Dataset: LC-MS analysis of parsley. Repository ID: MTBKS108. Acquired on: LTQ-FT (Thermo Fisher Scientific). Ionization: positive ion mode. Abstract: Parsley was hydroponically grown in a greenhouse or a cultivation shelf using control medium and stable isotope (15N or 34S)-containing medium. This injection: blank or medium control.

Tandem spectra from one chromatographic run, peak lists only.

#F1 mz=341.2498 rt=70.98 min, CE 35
-----
325.3185	100
-----

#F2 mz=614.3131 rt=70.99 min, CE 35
-----
596.1347	100
597.3300	39
578.8417	17
591.1164	12
265.0318	12
568.2065	11
335.7432	9
379.3900	9
279.3181	8
479.1786	8
569.5611	8
372.0949	8
572.9855	7
443.2632	7
286.7677	7
409.4683	6
577.2182	6
521.0126	6
341.2119	6
498.5212	5
307.6678	5
485.3977	5
-----

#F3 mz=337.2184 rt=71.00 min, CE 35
-----
319.2568	100
309.2979	11
279.1928	9
261.2461	8
295.1399	5
265.2480	5
173.1195	5
281.2770	5
267.2621	5
301.2948	4
213.1341	4
119.0769	4
159.0568	4
255.2265	4
195.0871	4
181.1468	4
227.1022	4
131.0891	4
199.1493	3
185.1403	3
221.1216	3
210.9883	3
-----

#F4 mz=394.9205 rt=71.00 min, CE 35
-----
377.2876	100
376.4453	16
301.1518	3
353.3987	3
-----

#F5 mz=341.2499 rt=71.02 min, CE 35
-----
325.3238	100
307.2990	4
-----

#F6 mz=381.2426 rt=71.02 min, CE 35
-----
363.2036	100
322.9355	4
364.4028	3
-----

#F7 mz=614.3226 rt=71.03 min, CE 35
-----
596.5105	100
595.5238	86
597.4860	47
567.5485	29
568.4630	26
605.2047	25
483.4030	22
578.7429	18
521.4186	16
458.3873	15
403.3724	14
287.0273	13
603.7214	12
525.1700	12
283.2021	11
389.2202	11
590.7726	11
584.7709	10
353.6650	10
209.0808	9
335.2640	9
288.2171	9
-----

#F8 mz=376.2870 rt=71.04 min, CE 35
-----
358.3017	100
359.2819	53
341.2616	32
357.3634	17
335.0283	16
327.0075	12
309.3405	11
249.1962	7
340.0393	7
345.1692	7
293.2504	7
154.9407	6
290.0154	6
177.0737	5
342.2925	5
366.7037	5
280.7969	4
256.2570	4
209.1643	4
204.2353	4
146.1026	4
221.1590	4
-----

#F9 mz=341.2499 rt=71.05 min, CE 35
-----
325.2876	100
307.2231	5
-----

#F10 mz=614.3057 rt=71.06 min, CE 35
-----
595.7632	100
596.5471	55
585.1532	22
577.4238	22
553.2009	21
567.8868	21
583.9022	20
552.3830	19
605.2312	18
573.1318	18
419.4831	16
570.5239	15
513.4351	15
543.6276	12
582.2000	12
360.2754	12
335.3087	12
521.5033	11
295.3433	11
351.1550	11
539.3680	11
271.2289	11
-----

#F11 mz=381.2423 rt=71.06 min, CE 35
-----
363.3747	100
339.3786	3
335.3776	3
352.6553	3
241.2430	2
319.2256	2
-----

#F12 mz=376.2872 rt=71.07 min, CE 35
-----
358.3299	100
359.3456	77
335.2870	44
341.3568	26
348.1835	22
367.3061	19
297.9222	18
255.2823	15
189.1025	13
135.1164	12
210.2052	12
221.7638	11
271.0467	11
286.1922	11
319.6812	10
292.9422	10
263.1483	10
349.1446	10
373.8237	9
302.3473	9
193.2284	8
284.2745	8
-----

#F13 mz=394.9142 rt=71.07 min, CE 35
-----
377.3693	100
376.4150	15
349.2277	4
255.0964	2
341.2365	2
337.1692	2
-----

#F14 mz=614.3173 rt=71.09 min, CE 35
-----
596.2263	100
597.3603	60
595.2688	52
568.3598	39
388.2571	36
549.7100	22
594.2645	22
195.2450	19
313.2545	17
343.2612	15
583.0677	15
473.9089	14
577.5353	14
567.3510	11
592.8564	11
237.1424	11
391.6921	11
386.3757	10
556.4183	10
602.6570	9
507.4922	9
427.0705	9
-----

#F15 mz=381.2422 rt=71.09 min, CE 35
-----
363.3403	100
362.1989	6
371.3640	6
340.0855	2
345.2655	2
-----

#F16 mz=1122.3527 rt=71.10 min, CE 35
-----
990.1715	100
890.0601	32
878.0935	26
991.2690	18
778.1797	12
878.9832	9
758.0782	7
766.2391	7
790.1679	7
654.2448	6
664.4070	5
908.3826	4
1010.0659	4
870.1252	4
1079.1196	3
1103.9272	3
969.9503	3
779.2771	3
342.9053	2
950.9634	2
367.3033	2
-----

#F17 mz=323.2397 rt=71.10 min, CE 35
-----
305.3092	100
247.2737	28
245.3024	22
268.2703	19
183.0467	18
149.0337	15
108.9691	13
277.2500	13
308.2527	12
135.0764	12
314.0155	11
265.1287	11
132.9689	11
197.0314	10
169.1346	10
223.0751	10
118.9885	9
171.0742	9
175.2176	8
287.2781	8
123.0952	7
177.1132	7
-----

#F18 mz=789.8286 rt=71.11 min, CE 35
-----
772.4502	100
741.7977	85
693.3343	72
684.3809	64
730.1883	57
781.1364	52
753.3383	49
403.1023	43
460.3053	33
745.9064	29
521.3073	27
637.3436	26
314.7527	24
539.4702	24
381.7706	24
754.2261	23
672.9940	21
375.0052	21
771.2015	20
404.1005	18
309.2742	12
735.4211	12
-----

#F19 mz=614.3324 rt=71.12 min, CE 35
-----
596.3985	100
595.2812	42
597.4407	25
593.6237	20
568.5698	19
587.4830	15
325.1354	15
490.9146	15
567.5295	14
606.1130	13
509.3433	13
440.1594	12
582.6282	12
560.1646	12
444.2133	11
425.1884	11
551.7747	10
555.2470	9
585.9174	9
265.0849	9
572.6367	9
600.2167	8
-----

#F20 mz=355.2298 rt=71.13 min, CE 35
-----
337.2736	100
326.3834	70
327.3877	18
313.7290	15
266.9758	6
243.1308	4
261.1630	4
331.0710	3
319.3840	3
309.3025	2
338.0184	2
-----

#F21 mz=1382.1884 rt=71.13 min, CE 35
-----
1084.7550	100
957.2179	91
1338.6293	85
1238.0286	69
1319.2183	49
1194.3840	36
1335.6560	24
1008.0051	23
1380.4397	21
-----

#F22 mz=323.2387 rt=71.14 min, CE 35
-----
305.3078	100
245.2715	20
287.2371	17
149.0520	15
163.1260	14
183.1360	14
265.1966	12
308.2151	10
168.9084	10
197.1500	10
295.2509	9
121.0177	9
263.2958	8
282.0472	8
313.9631	8
276.8897	7
119.1303	7
223.1732	6
122.9166	6
105.0771	6
157.1744	6
207.1219	6
-----

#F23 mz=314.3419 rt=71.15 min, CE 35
-----
296.3192	100
273.0103	6
268.2903	5
297.1091	3
-----

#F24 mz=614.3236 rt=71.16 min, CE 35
-----
596.2734	100
595.2378	48
597.0834	21
605.9743	20
525.4191	19
582.0983	17
567.4794	16
555.9984	15
585.9429	15
558.4387	14
326.8510	12
584.2481	12
556.7665	11
462.3560	11
581.1516	11
404.1475	10
575.9937	10
356.8076	10
360.3269	10
414.1248	9
568.3100	9
551.4874	9
-----

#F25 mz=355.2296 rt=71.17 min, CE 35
-----
337.2871	100
313.9750	12
313.2070	5
243.2466	5
319.2742	4
261.3136	3
267.0611	3
331.1763	3
161.1481	2
-----

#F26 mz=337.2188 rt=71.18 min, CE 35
-----
319.2511	100
309.1414	10
241.0844	7
279.1611	6
145.1425	6
265.1266	6
295.1812	5
173.0762	5
253.2483	5
213.2352	5
281.1213	4
187.2353	4
328.2636	4
291.0128	4
261.2504	4
181.0345	4
209.0567	4
109.0530	4
201.1606	3
223.1575	3
227.0866	3
159.0692	3
-----

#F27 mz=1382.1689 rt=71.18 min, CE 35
-----
1356.4009	100
1330.6412	67
1336.5649	48
1222.7971	29
1354.5304	14
-----

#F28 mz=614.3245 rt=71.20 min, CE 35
-----
595.7132	100
596.4130	39
567.2691	18
568.0430	18
571.6100	14
597.3635	14
369.1097	12
540.3650	11
425.2775	10
578.4407	9
270.3246	8
556.0203	8
529.1523	7
586.1862	7
467.8570	7
509.7302	7
472.2278	6
361.1138	6
541.6414	5
570.1337	5
545.3515	5
394.2791	5
-----

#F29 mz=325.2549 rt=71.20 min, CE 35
-----
269.1702	100
268.1188	40
307.3264	39
297.1973	5
213.2171	5
289.3443	4
183.0895	4
109.0058	4
169.0074	3
279.1440	3
211.1683	3
171.1025	3
225.2620	3
135.0873	3
151.1433	2
157.0282	2
185.1543	2
144.9906	2
159.1263	2
123.1210	2
197.1801	2
-----

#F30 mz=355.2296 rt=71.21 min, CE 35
-----
337.3293	100
313.6616	18
327.3469	14
336.3962	13
243.1884	5
331.3158	4
319.3558	3
261.3075	3
267.2094	2
225.1150	2
-----

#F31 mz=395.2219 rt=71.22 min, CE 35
-----
377.2540	100
334.9732	3
353.8637	2
283.3542	2
349.3970	2
-----

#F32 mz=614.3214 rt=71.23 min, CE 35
-----
595.6703	100
596.4041	50
577.8299	33
535.4918	30
602.6165	28
504.9005	26
553.3793	26
569.7682	25
597.9833	23
499.5264	23
588.7642	22
543.4734	21
305.7118	20
605.7543	19
487.0107	16
578.5858	16
568.7910	15
557.4062	15
590.6057	15
310.3547	14
597.3601	13
572.9167	13
-----

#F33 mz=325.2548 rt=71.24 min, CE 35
-----
269.2075	100
307.3513	49
268.2859	31
247.3049	17
123.1227	5
109.1127	5
225.2289	4
154.9498	3
213.1170	3
157.1727	3
211.1373	3
197.0831	3
169.1241	2
289.3324	2
171.1591	2
195.2009	2
266.9902	2
95.0480	2
-----

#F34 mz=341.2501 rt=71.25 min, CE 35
-----
324.3008	100
323.2617	74
314.3532	28
121.0544	5
247.2513	4
135.1030	4
147.0065	3
231.1606	2
172.9909	2
108.9684	2
175.1101	2
160.9819	2
149.0271	2
306.2830	2
-----

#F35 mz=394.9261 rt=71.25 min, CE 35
-----
377.3687	100
348.3824	4
349.3441	2
301.3332	2
-----

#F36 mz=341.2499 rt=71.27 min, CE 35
-----
323.3327	100
247.2724	4
135.0857	4
108.9514	3
121.0343	3
146.9339	3
305.2649	3
161.0883	3
149.0126	2
231.1866	2
299.2265	2
-----

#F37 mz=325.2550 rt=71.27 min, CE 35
-----
269.2714	100
307.2207	41
268.2552	34
247.3061	15
109.1062	7
123.1168	5
171.0951	4
267.3041	3
297.2570	3
213.1853	3
279.1971	3
211.2295	3
135.1659	3
169.0137	3
183.1080	3
185.1969	3
289.2945	2
265.2122	2
95.0637	2
212.1193	2
181.0902	2
225.2282	2
-----

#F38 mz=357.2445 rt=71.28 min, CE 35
-----
339.3434	100
321.3870	6
340.4097	5
328.4018	4
245.2220	4
316.1185	3
325.2893	2
-----

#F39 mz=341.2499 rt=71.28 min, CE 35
-----
324.2991	100
323.3028	78
247.1779	7
135.1244	4
120.9086	4
173.1530	3
146.9957	2
306.3422	2
109.1288	2
305.3553	2
149.1929	2
301.0758	2
174.9966	2
161.0997	2
-----

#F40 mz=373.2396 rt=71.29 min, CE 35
-----
355.2870	100
354.3847	56
279.2595	21
337.3103	19
363.4240	18
326.3159	10
331.8934	9
357.3015	9
285.1689	8
327.3777	8
298.3463	7
345.3431	6
341.2885	6
364.3949	6
312.3531	6
161.1964	5
165.0226	4
249.2780	4
151.0408	4
261.2170	4
131.1124	3
229.1767	3
-----

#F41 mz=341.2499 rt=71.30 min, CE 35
-----
323.2462	100
247.2542	5
135.0314	4
305.1974	3
121.0924	3
149.0947	2
109.0960	2
-----

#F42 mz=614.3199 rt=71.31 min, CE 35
-----
595.6121	100
596.6005	36
597.4138	29
567.8158	28
577.5715	22
521.3275	21
586.8837	20
512.3344	18
309.1558	14
219.2244	12
349.2349	12
610.7981	10
570.0839	10
473.8137	9
530.3935	9
380.8023	9
508.3969	9
553.7304	9
581.7734	8
578.4771	7
384.2792	7
342.2458	7
-----

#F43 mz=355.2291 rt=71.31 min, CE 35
-----
339.3224	100
338.4181	45
321.3145	8
245.1902	5
315.6579	4
263.2380	4
296.2308	3
161.1211	2
297.2625	2
-----

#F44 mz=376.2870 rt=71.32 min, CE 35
-----
357.6960	100
359.2745	92
335.0158	68
341.2500	49
340.2476	34
312.7835	28
352.8473	26
292.9574	20
178.1221	17
332.0247	17
367.2286	16
317.2422	13
277.8488	12
365.1692	12
133.0228	11
332.7003	10
355.0086	9
320.8188	9
152.8845	8
348.3848	8
319.6935	7
263.2756	7
-----

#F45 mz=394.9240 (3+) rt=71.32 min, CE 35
-----
377.2887	100
376.3717	14
283.2778	3
348.3080	3
352.5849	2
335.2615	2
353.4804	2
301.3756	2
-----

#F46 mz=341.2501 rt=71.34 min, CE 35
-----
323.2839	100
247.2712	6
135.0695	3
121.0047	3
305.2681	3
217.1649	3
149.1020	2
-----

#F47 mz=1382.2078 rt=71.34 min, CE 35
-----
1111.0421	100
1364.1976	64
1324.0765	63
1335.4424	40
-----

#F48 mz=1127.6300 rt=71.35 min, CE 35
-----
1057.6602	100
819.8998	96
1086.3840	61
1080.9011	51
975.8121	17
1094.0139	7
-----

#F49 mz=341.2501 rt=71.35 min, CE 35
-----
324.3517	100
323.2986	73
134.9955	4
146.9781	4
120.9938	3
248.2558	3
175.1506	3
161.0353	3
300.7376	3
149.1056	3
136.1495	2
305.3251	2
203.2444	2
-----

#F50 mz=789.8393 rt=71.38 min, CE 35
-----
771.4695	100
458.2914	70
742.7769	55
772.3414	50
753.8959	45
768.5228	44
399.4634	33
552.1511	32
633.6901	30
678.0591	30
701.2101	29
541.2319	27
775.3580	26
736.0368	25
535.8098	22
592.0922	22
640.4307	22
652.4789	21
391.4195	21
357.9549	18
748.6085	18
613.4237	15
-----

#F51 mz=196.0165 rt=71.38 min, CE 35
-----
154.9152	100
137.9569	67
177.1205	20
139.0609	20
178.1672	13
184.1455	8
151.9252	7
151.1791	6
135.1590	5
153.0476	4
121.0321	3
167.8484	3
136.0608	3
124.1070	3
149.0801	3
94.9050	2
123.1100	2
89.1188	2
-----

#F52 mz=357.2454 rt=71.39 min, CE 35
-----
339.4200	100
321.3641	10
340.3948	9
245.2718	5
315.9059	5
269.0646	3
311.2814	2
189.0790	2
296.3695	2
-----

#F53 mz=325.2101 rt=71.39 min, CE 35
-----
269.2487	100
268.1451	81
307.3282	38
109.1089	4
213.2058	4
289.2374	3
171.0483	3
94.9882	3
185.1711	3
154.9804	3
157.1334	3
212.1108	3
297.0327	3
225.1898	3
279.1558	3
197.1773	3
145.0738	2
137.0585	2
123.1473	2
143.0882	2
265.1198	2
-----

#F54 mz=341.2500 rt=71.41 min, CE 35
-----
325.3403	100
307.3475	4
-----

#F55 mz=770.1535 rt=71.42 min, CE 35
-----
598.5154	100
751.4793	62
733.8951	39
520.1305	38
597.6974	29
674.9888	28
647.9936	26
740.2227	23
752.3167	23
400.7378	22
749.9597	20
514.5429	19
489.6657	16
381.2957	15
723.8117	15
726.3312	14
354.1512	14
569.4826	14
311.3578	12
709.6253	10
731.2628	10
662.2396	10
-----

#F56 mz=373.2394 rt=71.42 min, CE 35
-----
355.3220	100
356.9478	27
337.3424	20
326.3084	18
225.1755	14
327.1526	13
363.4182	13
273.0541	12
336.3448	12
311.2137	11
364.0436	10
331.9614	9
281.3374	8
310.3544	7
313.2212	7
312.3167	7
156.9340	6
328.3757	6
173.1886	6
187.1810	5
329.2669	5
147.0594	5
-----

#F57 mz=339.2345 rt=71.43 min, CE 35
-----
321.1880	100
311.2653	11
245.2529	6
173.1233	5
295.2025	4
133.0627	4
227.1345	4
296.8683	4
303.3377	3
243.1289	3
147.0678	3
186.9377	3
121.0127	3
293.2848	3
269.1236	3
241.1783	3
161.0783	3
171.0939	3
281.1767	2
-----

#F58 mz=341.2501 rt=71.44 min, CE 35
-----
325.3058	100
307.3232	3
-----

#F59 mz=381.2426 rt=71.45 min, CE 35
-----
363.2859	100
362.3732	11
339.6944	4
371.1818	2
335.2334	2
357.8778	2
-----

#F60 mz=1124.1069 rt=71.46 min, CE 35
-----
1100.8486	100
1096.5443	90
890.3551	75
431.9678	53
1112.0853	38
1082.4181	34
369.3003	28
992.2731	27
891.1924	26
1061.4240	23
678.1870	20
772.7349	19
1112.8455	15
-----

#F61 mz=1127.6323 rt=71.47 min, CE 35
-----
1109.1683	100
1107.2700	46
884.8781	28
1081.3323	22
1116.7292	15
892.5826	7
-----

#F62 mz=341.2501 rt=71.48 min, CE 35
-----
325.2935	100
315.3791	3
-----

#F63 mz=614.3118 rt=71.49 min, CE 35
-----
596.2825	100
595.3975	67
597.2350	48
577.4818	26
590.8299	24
284.0094	23
567.5052	22
554.5190	17
491.4772	15
508.3802	15
555.4908	14
588.5853	14
515.3500	13
287.9792	12
363.9839	12
351.2316	11
525.4769	11
512.5843	9
287.3249	9
605.7473	9
521.0461	9
295.2906	9
-----
